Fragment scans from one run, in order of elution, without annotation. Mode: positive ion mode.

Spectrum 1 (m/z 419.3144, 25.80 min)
mz_array: [123.0223,127.0664,141.1786,148.9733,167.1256,195.0977,197.0731,273.1011,274.0404,275.1006,279.2154,289.1794,293.1591,313.3780,315.2761,345.2355,347.1818,356.3221,359.2119,361.1851,362.2737,363.1845,374.2281,375.3784,377.2688,383.3946,401.2610,402.3223]
intensity_array: [6,74,3,24,5,15,4,4,5,100,4,5,51,7,4,5,4,5,8,4,6,5,5,17,5,9,54,12]

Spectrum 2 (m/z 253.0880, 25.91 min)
mz_array: [123.0420,137.0502,139.1123,151.0181,169.0918,175.1676,177.1140,179.2255,189.1134,193.0983,195.0078,197.1180,207.2293,209.1845,211.0007,217.2050,225.1537,235.1260,236.0281]
intensity_array: [6,4,5,3,8,6,4,4,3,19,63,8,8,4,93,18,6,100,5]

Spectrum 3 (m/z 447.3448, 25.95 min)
mz_array: [99.0909,141.0615,148.9656,289.0610,289.8023,307.1978,343.1341,384.3848,387.2267,389.3230,401.3097,402.2836,411.3250,429.4251,430.4702,431.0963]
intensity_array: [14,68,5,100,3,31,6,3,8,9,4,5,4,24,15,63]

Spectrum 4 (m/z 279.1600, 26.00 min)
mz_array: [149.0025,167.0121,205.0095,223.1310,243.1771,261.1852,262.0139]
intensity_array: [22,7,100,5,11,34,4]

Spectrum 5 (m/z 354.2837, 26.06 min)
mz_array: [103.0898,175.0220,266.9375,309.1769,336.2996,337.1827]
intensity_array: [100,77,6,4,9,42]

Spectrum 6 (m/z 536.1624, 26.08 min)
mz_array: [147.0648,149.0441,167.0546,221.0830,223.0622,225.0411,239.0933,281.0498,299.0603,326.9642,341.0167,344.9746,359.0267,415.0347]
intensity_array: [4,56,14,11,12,5,5,74,100,5,11,28,14,38]

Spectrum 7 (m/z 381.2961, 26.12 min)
mz_array: [109.1378,123.1377,193.2166,227.2071,249.2609,269.2523,281.3268,293.2889,297.3300,321.3182,323.2634,325.2584,336.3440,362.8074,363.4349,364.4002]
intensity_array: [3,3,4,5,4,7,4,4,4,16,3,11,11,4,100,10]

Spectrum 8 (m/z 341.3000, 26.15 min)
mz_array: [95.1179,109.1160,111.0918,123.0937,137.1623,141.1497,151.1912,153.1619,169.1010,181.0235,193.1852,211.0411,219.2256,221.2512,229.2177,239.3008,253.2687,267.2701,281.2632,282.2630,283.0257,285.2587,296.2564,297.1185,299.3001,309.0466,323.2234,324.2937]
intensity_array: [40,36,25,30,20,5,12,4,4,5,14,7,4,4,5,5,16,86,62,6,5,100,15,6,40,11,69,8]

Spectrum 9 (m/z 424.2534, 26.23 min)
mz_array: [123.0802,192.0780,212.1960,226.9835,256.1430,297.9554,310.9218,379.3010,406.2544]
intensity_array: [55,51,53,64,50,51,100,53,89]

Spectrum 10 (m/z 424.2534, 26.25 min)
mz_array: [101.1091,123.0842,137.1071,149.1068,151.1207,195.0997,220.1815,250.1896,286.2054,295.1535,301.2834,311.3307,319.2214,339.2529,340.3798,343.2142,350.2538,361.3139,363.8520,365.2852,366.2970,368.3867,378.4660,379.2848,388.3478,389.3171,406.3061,407.3245]
intensity_array: [4,4,4,6,5,4,4,4,3,6,6,8,4,4,4,5,7,17,5,5,8,4,8,39,6,9,100,66]

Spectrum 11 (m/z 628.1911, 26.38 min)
mz_array: [203.2186,207.0156,222.9556,269.2771,341.2902,342.3354,355.0181,371.0854,389.0642,415.2503,445.1318,565.5787,569.7451,591.6981,593.1136,609.5344,610.5221,611.2782]
intensity_array: [4,9,32,7,70,20,25,100,6,3,29,5,4,3,38,12,14,14]

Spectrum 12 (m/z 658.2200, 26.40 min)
mz_array: [206.9456,207.9322,208.9652,223.0021,223.9568,224.9933,296.9684,299.0200,355.0379,356.0340,357.0469,371.0917,372.0891,373.0480,373.6937,391.1595,431.1557,445.0773,446.1588,447.0937,595.1317]
intensity_array: [8,4,5,26,10,15,3,3,26,18,38,67,44,100,6,4,7,16,15,54,36]

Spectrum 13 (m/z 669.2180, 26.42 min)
mz_array: [311.2889,325.2073,342.2776,393.3798,400.1261,412.4205,451.3163,483.4578,484.4696,528.5358,545.5841,563.5267,571.4991,575.5056,581.4985,584.0181,587.4395,605.7238,609.4646,611.3837,612.5879,613.3679,623.6331,624.7261,639.1453,650.5744,651.5446,652.6740]
intensity_array: [31,18,22,25,14,22,14,33,55,15,22,14,100,14,19,24,19,14,55,18,16,25,25,17,20,33,96,16]

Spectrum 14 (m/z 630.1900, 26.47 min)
mz_array: [207.0846,209.1784,223.0899,224.0804,225.0948,355.1859,356.2020,357.1678,371.1754,372.1103,373.1137,374.0837,391.4611,431.2257,445.1592,446.2109,447.1543,491.6691,532.6521,570.1097,572.5426,595.0798,611.4775,612.8968,613.5338]
intensity_array: [12,4,43,21,21,12,6,30,67,35,100,5,4,3,19,12,56,3,4,4,3,56,6,21,9]

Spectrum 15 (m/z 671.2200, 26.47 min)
mz_array: [171.1423,279.3381,313.1700,364.2863,367.1487,369.3190,387.2140,390.2616,455.3840,473.5084,481.3381,485.4277,507.4420,534.3016,547.4866,551.4186,573.5396,587.6008,611.4022,612.6245,613.4131,625.5116,626.6963,634.3868,636.7625,652.6118,653.5162,654.3675]
intensity_array: [17,17,19,30,25,31,19,18,25,21,19,23,24,41,29,22,100,19,56,20,21,18,19,19,49,66,54,21]

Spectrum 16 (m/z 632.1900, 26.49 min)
mz_array: [209.1764,223.0748,224.1569,224.9949,227.0141,357.1253,358.1459,359.0954,371.0746,372.2167,373.1288,374.1715,375.1509,392.2024,447.2870,448.2183,449.1172,450.4731,483.1481,491.4577,537.1563,545.2096,574.3998,595.3011,597.2159,613.6784,614.5834,615.4564]
intensity_array: [6,19,18,30,13,17,11,11,28,14,59,53,58,23,21,16,42,7,7,9,7,8,21,11,100,24,67,14]

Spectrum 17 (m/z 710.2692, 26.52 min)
mz_array: [223.0294,355.1232,371.0801,445.1176,463.3280,492.4885,503.4279,525.5417,574.4774,585.6547,586.7400,599.0370,612.4828,623.3627,625.2817,629.6500,634.6727,647.4757,650.4733,652.4561,665.5649,666.7816,667.5468,675.5466,682.6180,692.5298,693.5162,701.6418]
intensity_array: [25,13,74,51,25,12,12,18,21,17,20,38,14,23,25,41,21,35,42,38,59,22,23,50,19,100,31,17]

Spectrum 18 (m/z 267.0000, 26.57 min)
mz_array: [98.9836,116.9680,169.0850,249.1844,250.9668,266.9978]
intensity_array: [1,1,1,1,2,100]

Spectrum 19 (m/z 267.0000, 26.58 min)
mz_array: [135.1774,137.1820,149.0101,153.0691,155.1379,163.1887,169.1500,169.9009,175.1408,183.2216,193.1599,194.0314,203.2384,207.1823,209.1945,211.1847,221.2349,224.1511,225.2250,231.1934,232.0847,239.2942,248.2787,249.2229,250.0963]
intensity_array: [3,11,4,4,14,4,14,5,6,5,9,3,9,9,16,37,10,4,12,20,3,10,10,100,8]

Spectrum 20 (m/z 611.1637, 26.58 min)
mz_array: [149.0440,150.0423,167.0552,184.0719,221.0833,222.0836,239.0935,240.0937,266.9984,281.0498,282.0500,283.2620,285.0081,286.0081,299.0601,300.0613,355.0680,356.0689,400.9821,401.9836,415.0360,416.0359,419.9947]
intensity_array: [19,3,5,9,25,12,11,6,3,12,9,3,28,21,19,14,64,100,8,12,5,14,6]

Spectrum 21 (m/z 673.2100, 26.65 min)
mz_array: [297.1796,381.3705,382.3715,400.3164,451.7560,483.3736,484.4626,488.3488,517.4101,532.4584,574.4130,575.5081,578.2526,596.0527,597.2600,609.5427,610.5344,612.6204,613.4352,614.4297,615.8647,628.6103,637.9963,638.6190,654.5639,655.6292,656.5351,657.1478]
intensity_array: [12,14,25,26,20,13,22,15,14,21,20,47,20,35,15,15,20,18,48,12,15,14,14,40,36,100,51,20]

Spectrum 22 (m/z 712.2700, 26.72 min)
mz_array: [225.1634,291.2774,311.2545,349.2385,467.4232,509.4751,553.4601,561.7455,565.5453,567.3671,571.5750,592.4637,595.0923,601.1608,613.4674,614.5651,617.2490,631.5906,649.1395,652.4923,653.6001,656.4757,666.7147,667.5665,668.5780,684.5088,694.4349,695.5203]
intensity_array: [13,12,17,12,12,16,12,17,13,12,22,20,28,17,21,41,11,11,21,12,31,20,13,14,17,33,100,31]

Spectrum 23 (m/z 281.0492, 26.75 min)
mz_array: [95.0765,123.1055,137.1063,141.0290,151.1138,153.0700,155.1021,169.1621,177.1159,179.1574,183.1193,197.2187,205.1190,207.1355,221.1417,223.1499,235.2782,237.1267,239.1032,245.2414,262.2953,263.2032,264.2654]
intensity_array: [4,4,4,4,3,4,4,5,3,4,4,5,3,6,20,8,8,3,12,17,6,100,11]

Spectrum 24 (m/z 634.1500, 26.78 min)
mz_array: [574.4829,615.5251,616.5225,617.4908]
intensity_array: [37,59,84,100]

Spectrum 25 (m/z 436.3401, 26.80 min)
mz_array: [98.9838,100.1117,123.0803,140.1619,149.0228,228.9922,251.0469,318.3463,327.8769,340.9977,343.0017,361.0119,388.9334,399.2144,436.3365]
intensity_array: [26,100,5,4,18,4,5,5,4,5,50,13,5,5,10]

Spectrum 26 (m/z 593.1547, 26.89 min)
mz_array: [165.0990,184.0573,195.0377,355.1307,371.1091,399.3532,421.2755,453.1387,458.9992,461.3713,495.4647,502.8350,505.4925,508.0244,517.3557,533.4518,534.5150,537.2487,547.3783,549.6818,557.3817,561.4707,565.4595,574.6467,575.5284,576.5121,577.1635,584.8818]
intensity_array: [8,9,21,84,17,10,8,8,11,10,10,9,7,7,9,29,12,14,20,12,13,13,10,44,100,10,15,22]

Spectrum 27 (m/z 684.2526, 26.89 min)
mz_array: [149.0441,167.0542,221.0832,223.0609,225.0419,239.0932,253.9649,266.9960,281.0493,285.0082,299.0604,324.9846,341.0162,355.0680,359.0269,400.9824,418.9928,429.0857,494.2604]
intensity_array: [46,12,37,6,38,19,3,5,11,40,22,9,59,28,100,16,10,6,6]

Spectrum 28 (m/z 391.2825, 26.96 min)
mz_array: [85.1035,99.1370,113.0553,141.1393,148.9956,166.9922,233.0853,247.0935,251.1577,261.0520,279.1216,279.7805,289.1190,307.2405,373.2673]
intensity_array: [16,5,61,11,100,20,31,5,8,70,100,5,16,5,10]

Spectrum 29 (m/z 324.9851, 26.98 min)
mz_array: [137.0433,146.9692,149.1364,151.1167,165.0987,179.1359,183.0630,185.1004,193.1631,223.1406,237.1400,241.2056,247.2679,263.1631,265.1859,266.2325,267.1637,268.1832,269.1420,279.1866,280.2489,283.3356,289.2268,293.2531,302.1911,306.3332,307.2208,308.2357]
intensity_array: [4,4,3,8,4,5,3,7,5,4,5,3,4,5,7,4,16,9,5,8,16,10,29,7,4,20,100,7]

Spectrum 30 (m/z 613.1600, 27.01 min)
mz_array: [283.2765,311.3885,355.1326,356.0764,357.0532,358.1516,373.0949,467.3839,473.3884,487.9268,514.4414,515.6662,531.4332,532.5859,537.4153,549.5961,550.3823,551.1367,552.6679,553.4105,555.5201,567.7371,568.5526,577.2078,580.3051,594.8326,595.6898,596.5732]
intensity_array: [11,7,31,67,97,100,12,10,8,10,8,7,8,7,12,13,11,7,17,15,11,23,12,14,19,37,72,15]

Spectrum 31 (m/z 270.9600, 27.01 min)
mz_array: [158.1530,159.1561,161.8162,178.9971,186.8068,253.1534,254.1115]
intensity_array: [100,15,4,3,5,5,6]

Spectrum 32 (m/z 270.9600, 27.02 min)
mz_array: [100.1384,103.1436,109.1350,123.0884,139.1727,158.1244,159.1544,173.1213,187.1245,197.2074,207.1734,209.1922,211.0326,213.2144,217.1605,225.1785,227.9882,229.1938,230.1007,235.1987,237.2104,243.1819,251.1639,252.3148,253.2349,254.2946]
intensity_array: [5,5,4,3,10,42,49,4,4,4,4,4,31,11,4,19,5,9,7,23,3,8,4,26,100,25]

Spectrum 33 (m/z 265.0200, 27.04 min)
mz_array: [123.1367,135.0836,137.1306,149.0271,153.0473,159.1796,181.1399,187.0804,189.1615,191.0280,205.2322,207.2281,208.1869,219.2175,221.1546,223.1852,229.1991,233.1434,237.2220,246.3104,247.2004]
intensity_array: [5,4,4,4,3,6,3,6,5,5,8,10,4,14,3,6,15,4,3,7,100]

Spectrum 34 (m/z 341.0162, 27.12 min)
mz_array: [95.0532,97.0352,109.1475,111.0568,123.0157,137.0519,209.0302,210.9843,222.9715,239.1109,257.0433,259.0365,263.1947,267.2574,277.1989,281.1703,282.2563,283.1549,285.1916,295.0967,296.2050,297.1538,299.1866,305.2826,322.2740,323.2188,325.0982,326.0631]
intensity_array: [14,16,9,7,17,7,11,13,10,11,8,6,10,35,6,62,6,14,37,13,17,8,47,6,27,100,19,19]

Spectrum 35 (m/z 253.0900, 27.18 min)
mz_array: [97.0995,109.1437,133.0694,151.0356,153.1273,155.1379,169.0086,175.0914,177.0884,179.1192,183.1468,192.9633,194.9924,197.0555,207.1329,210.9476,217.1406,225.2346,235.1380,236.0429]
intensity_array: [4,3,3,5,4,4,13,5,4,5,3,11,71,12,17,83,25,6,100,6]

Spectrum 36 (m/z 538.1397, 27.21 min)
mz_array: [281.0011,282.0998,282.9956,475.4481,493.4108,505.1172,519.5424,521.0530]
intensity_array: [9,3,12,5,8,38,5,100]

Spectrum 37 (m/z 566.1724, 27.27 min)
mz_array: [175.0639,181.1024,223.1226,281.0057,297.0359,298.9467,371.0320,372.1365,392.7053,411.4856,435.2314,449.2395,461.1133,468.5017,475.8954,478.0789,503.3918,504.3666,505.4160,506.4173,508.4279,521.1619,529.8453,530.4850,531.6130,547.4882,548.4608,549.4575]
intensity_array: [4,5,8,31,21,25,10,20,5,6,4,4,24,16,6,5,39,4,6,10,6,100,5,9,9,15,50,15]

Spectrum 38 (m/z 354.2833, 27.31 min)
mz_array: [103.0525,175.0569,266.9659,309.3011,336.3824,337.2459]
intensity_array: [100,71,7,4,15,32]

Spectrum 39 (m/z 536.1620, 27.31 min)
mz_array: [100.1119,147.0654,149.0443,167.0547,221.0835,223.0626,225.0421,239.0940,281.0501,299.0607,326.9644,341.0164,344.9750,359.0274,415.0351]
intensity_array: [4,3,64,16,11,8,9,6,70,100,8,8,35,13,18]

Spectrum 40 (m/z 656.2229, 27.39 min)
mz_array: [206.9435,222.9849,297.0128,355.0426,371.0758,371.7084,389.0653,429.0349,445.1137,593.1896,638.5577]
intensity_array: [7,24,5,41,100,8,3,3,42,21,3]

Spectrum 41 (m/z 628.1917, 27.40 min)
mz_array: [203.1443,223.0156,241.1426,311.2989,341.3192,342.3517,355.1617,370.1847,371.1336,383.2864,433.2197,439.1690,445.0764,484.3043,507.3994,529.5244,546.6367,547.3806,564.7598,565.5137,570.3512,583.4316,584.2207,592.3516,593.2941,609.6176,610.4772,611.3610]
intensity_array: [7,22,6,6,100,35,12,6,43,7,9,6,15,6,6,6,6,13,11,27,8,17,6,10,25,17,38,19]

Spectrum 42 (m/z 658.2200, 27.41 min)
mz_array: [207.0923,209.0725,223.0772,224.0071,225.1981,267.2674,297.1682,299.1071,355.0762,356.0876,357.0925,371.1180,372.1363,373.1121,391.3002,392.4478,431.1831,445.2567,446.2673,447.2229,517.5573,521.3495,594.4729,595.2887,598.4594,613.3608,640.6365,641.5596]
intensity_array: [6,5,24,8,8,6,4,5,30,20,40,67,43,100,4,8,5,14,18,41,5,4,10,44,4,4,16,10]

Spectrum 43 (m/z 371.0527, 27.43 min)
mz_array: [128.9540,146.9714,194.9501,203.0592,241.0970,259.1053,269.0629,294.9369,310.9796,313.0497,325.2613,328.9364,352.3204,353.0922,355.0353]
intensity_array: [7,6,25,3,8,24,3,12,13,3,3,100,4,26,63]

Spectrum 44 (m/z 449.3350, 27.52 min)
mz_array: [99.0243,142.1351,191.0515,195.0668,279.2343,290.1985,291.2337,295.3263,307.2776,319.3326,329.2463,351.3276,361.3497,373.3106,386.3517,389.3036,391.3231,393.1530,403.4596,404.2266,405.4208,407.2509,413.3850,430.3803,431.4335,432.3347,433.1974,434.1751]
intensity_array: [4,4,4,4,5,7,9,6,6,4,4,4,4,5,12,26,12,14,22,26,7,4,11,5,100,11,17,6]

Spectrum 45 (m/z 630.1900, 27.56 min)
mz_array: [340.9888,342.1894,343.3326,345.2444,363.1365,371.1856,373.1684,393.4546,420.3630,431.3693,436.2116,489.4359,530.3937,531.4863,532.4421,549.3289,555.3447,567.2989,569.4150,570.4367,572.5092,584.6418,585.4418,586.5644,595.3472,611.5101,612.5032,613.4756]
intensity_array: [15,14,13,15,12,12,29,11,64,11,13,18,17,23,19,17,11,50,15,21,13,13,19,13,33,37,100,55]

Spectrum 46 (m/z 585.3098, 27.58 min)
mz_array: [195.0020,301.0814,311.3337,357.1628,374.2014,382.9751,403.2981,452.2706,464.2552,469.2973,471.2181,497.4628,504.3188,510.6042,511.5782,522.3715,523.4164,525.3178,527.3823,539.4081,540.3823,541.5515,544.2604,549.3924,552.5060,555.3848,567.3214,568.2487]
intensity_array: [100,23,14,14,16,16,7,9,16,9,8,14,12,14,14,67,14,47,43,8,23,14,7,11,7,9,95,29]

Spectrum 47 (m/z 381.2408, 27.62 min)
mz_array: [123.0236,151.1995,165.1546,179.1249,193.1238,209.0403,223.0731,269.0453,275.2371,293.2481,303.1899,321.2029,323.1136,325.1565,335.3065,336.2579,337.1882,337.9552,339.2544,345.3699,353.2107,363.2663,364.2272]
intensity_array: [4,3,4,5,5,3,3,6,4,4,4,18,13,14,8,10,34,7,4,9,19,100,6]

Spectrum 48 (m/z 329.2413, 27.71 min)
mz_array: [175.0029,177.0285,250.9713,252.9631,255.0284,268.2853,269.1959,283.1567,284.1762,287.1182,293.1711,311.2160,312.2530]
intensity_array: [10,5,48,100,12,18,6,6,8,4,4,33,11]

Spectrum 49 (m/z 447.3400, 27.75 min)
mz_array: [85.1103,99.0804,123.1618,141.1117,149.0203,289.1095,289.7534,293.0786,307.2638,317.2866,329.3282,335.3594,343.1172,363.3153,384.3308,387.4768,389.4504,391.4290,401.2740,402.2537,403.3086,405.3857,406.3690,411.4210,412.1300,429.3749,430.4857,431.1503]
intensity_array: [21,16,3,73,6,100,3,4,45,3,11,8,6,3,7,12,8,3,3,24,5,4,4,9,4,38,10,92]

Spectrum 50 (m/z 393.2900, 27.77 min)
mz_array: [71.0965,109.0862,113.0928,114.1202,148.9708,149.9996,150.9833,154.9576,166.9849,167.9554,169.0371,239.2222,261.2740,262.1278,263.1538,279.1360,280.1282,281.1457,305.3275,319.2154,331.3250,333.2841,335.3051,348.3271,357.2734,375.3159,376.1608]
intensity_array: [17,6,32,26,85,62,52,25,14,13,14,4,6,21,19,13,74,100,5,3,3,8,5,4,6,32,10]

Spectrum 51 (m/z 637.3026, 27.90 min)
mz_array: [184.0720,329.2415,330.2448,337.0221,393.0849,469.1140,525.1769,581.2397,637.3010]
intensity_array: [4,11,12,8,18,6,47,100,14]

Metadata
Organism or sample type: Mus musculus
Instrument: LTQ Orbitrap Velos
Study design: Mouse lungs were collected after infection with wild-type H7N9 influenza virus, mutant H7N9 viruses or mock inoculum. Lipidomics was measured at 1, 2, 4 and 7 days post infection to follow the host lipid response over time.
Sample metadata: material: lung; treatment: mock infection (PBS); method: lipidomics LC-MS/MS positive mode, LTQ Orbitrap Velos; time: 1 days
Project: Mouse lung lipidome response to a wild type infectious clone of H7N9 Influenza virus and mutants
